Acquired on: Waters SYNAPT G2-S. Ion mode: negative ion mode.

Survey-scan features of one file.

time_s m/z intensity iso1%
522 256.844 3.1e2 -
522 462.252 2.1e2 -
527 121.029 3.5e3 -
527 319.224 2.1e3 -
527 279.231 2.0e3 -
527 343.225 1.9e3 -
527 533.224 5.7e2 -
527 184.915 3.7e2 -
531 200.986 4.0e3 -
531 415.169 3.5e3 -
531 381.227 2.6e3 28
531 111.009 5.8e2 -
531 616.352 3.1e2 -
534 367.242 2.1e3 -
534 279.161 1.9e3 -
534 445.253 1.4e3 -
534 264.159 1.3e3 -
534 791.373 1.0e3 56
534 396.887 5.0e2 -
534 465.307 4.9e2 -
534 711.209 3.7e2 -
539 359.183 1.9e3 -
539 429.222 1.6e3 -
539 673.312 1.5e3 50
539 195.905 5.5e2 -
539 152.996 4.1e2 -
542 507.266 4.1e3 26
542 793.389 3.5e3 42
542 330.172 1.0e3 -
542 425.158 8.5e2 -
542 337.202 4.4e2 -
542 263.056 3.8e2 -
547 429.184 4.3e3 -
547 397.165 1.3e3 -
547 343.188 8.3e2 -
547 815.373 6.0e2 71
551 480.303 2.5e3 -
551 192.928 5.1e2 -
551 588.887 2.9e2 -
556 339.124 2.9e3 30
556 309.099 1.2e3 -
556 378.272 8.7e2 -
556 774.532 6.7e2 -
556 536.876 6.5e2 -
556 795.395 4.9e2 -
556 665.202 4.8e2 -
556 455.242 3.1e2 -
559 427.175 3.4e3 -
559 183.011 1.1e3 -
559 455.182 8.3e2 -
559 319.154 6.2e2 -
559 342.110 4.7e2 -
559 386.237 4.2e2 -
559 410.239 4.0e2 -
559 301.054 3.5e2 -
559 631.376 3.3e2 -
559 218.987 3.2e2 -
563 363.214 8.5e2 -
563 409.240 8.4e2 -
563 333.005 7.8e2 -
563 263.059 6.6e2 -
563 423.181 6.0e2 -
563 836.570 6.0e2 71
563 328.901 4.9e2 -
563 184.916 3.5e2 -
563 181.012 3.0e2 -
563 409.091 2.9e2 -
568 419.202 3.2e3 -
568 194.905 2.2e3 -
568 188.986 1.3e3 -
568 313.172 1.3e3 -
568 118.927 1.1e3 -
568 377.082 7.2e2 -
568 457.180 6.9e2 -
568 775.378 6.8e2 -
568 358.844 6.4e2 -
568 154.947 4.8e2 -
568 331.265 4.4e2 -
568 264.855 4.2e2 -
568 166.017 4.0e2 -
568 455.100 4.0e2 -
568 837.348 3.8e2 -
568 129.019 3.7e2 -
568 494.814 3.5e2 -
568 149.025 3.3e2 -
568 451.081 3.2e2 -
568 272.882 3.0e2 -
571 117.929 4.1e3 9
571 321.207 4.0e3 19
571 341.106 3.3e3 -
571 447.140 2.6e3 -
571 114.934 1.4e3 -
571 230.996 1.3e3 -
571 191.019 1.1e3 -
571 387.110 6.8e2 -
571 177.902 6.6e2 -
571 221.130 3.8e2 -
571 503.156 3.8e2 -
571 245.011 3.7e2 -
571 113.025 3.2e2 -
